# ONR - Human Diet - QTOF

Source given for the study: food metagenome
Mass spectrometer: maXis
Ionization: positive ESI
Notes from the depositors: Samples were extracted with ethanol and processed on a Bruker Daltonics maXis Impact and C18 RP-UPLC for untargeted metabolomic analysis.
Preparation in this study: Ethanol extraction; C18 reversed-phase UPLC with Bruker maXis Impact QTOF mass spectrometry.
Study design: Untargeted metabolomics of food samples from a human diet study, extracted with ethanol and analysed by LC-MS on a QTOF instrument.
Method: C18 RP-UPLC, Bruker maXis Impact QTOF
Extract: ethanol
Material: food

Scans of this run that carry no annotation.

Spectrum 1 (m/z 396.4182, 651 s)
396.418   1000; 394.347   105; 200.201   82; 228.238   76

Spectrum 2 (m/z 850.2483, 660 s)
355.070   1000; 371.099   426; 356.069   353; 299.061   294; 359.028   271; 429.087   230; 223.063   218; 357.066   183; 285.010   161; 281.050   140; 341.016   137; 372.100   134; 445.118   108; 430.086   103; 373.095   96; 297.081   89; 360.028   82; 300.061   76

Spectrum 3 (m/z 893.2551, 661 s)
355.069   1000; 356.070   335; 359.030   256; 299.059   232; 429.087   228; 371.099   216; 281.049   203; 357.067   174; 341.018   166; 223.061   162; 430.089   147; 149.044   133; 285.010   110; 267.002   104; 221.084   98; 415.031   97; 372.105   95; 431.088   91

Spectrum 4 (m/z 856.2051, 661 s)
856.204   1000; 357.067   623; 356.069   477; 355.071   447; 358.066   339; 299.062   295; 373.096   220; 223.063   214; 430.085   191; 360.031   178; 343.012   169; 225.061   169; 431.081   165; 281.050   153; 361.025   145; 359.032   127; 359.065   123; 300.063   116

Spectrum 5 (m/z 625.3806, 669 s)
622.027   1000; 623.030   271; 540.005   118; 477.988   50; 558.016   37; 393.969   28; 475.994   27; 455.986   25; 541.009   23; 413.974   21

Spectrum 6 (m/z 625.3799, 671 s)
622.027   1000; 623.030   266; 540.004   118; 477.988   45; 558.015   38; 393.969   32; 475.992   27; 541.008   25; 455.985   21

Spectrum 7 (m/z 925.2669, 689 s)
355.068   1000; 371.099   364; 356.070   350; 429.087   343; 359.028   271; 299.061   189; 357.068   161; 430.089   159; 445.115   155; 372.099   135; 341.016   131; 281.049   122; 223.062   114; 285.009   102; 373.094   101; 225.042   85; 431.081   85; 266.998   74

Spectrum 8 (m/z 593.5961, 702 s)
310.310   1000; 327.334   335; 311.311   302; 309.325   272; 593.592   121; 221.112   44; 590.381   42; 328.341   40; 237.110   36

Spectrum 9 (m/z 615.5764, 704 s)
615.577   1000; 613.550   91; 217.102   24; 123.043   21; 195.096   14; 181.081   14; 613.315   13; 177.089   13

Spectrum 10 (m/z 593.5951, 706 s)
310.310   1000; 327.335   196; 311.312   181; 309.327   136; 593.594   73; 328.337   53; 312.319   52; 338.342   25; 123.041   22

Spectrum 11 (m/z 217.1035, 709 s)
217.103   1000; 135.926   104; 133.927   86; 116.972   55

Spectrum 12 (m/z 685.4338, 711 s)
685.433   1000; 683.431   6
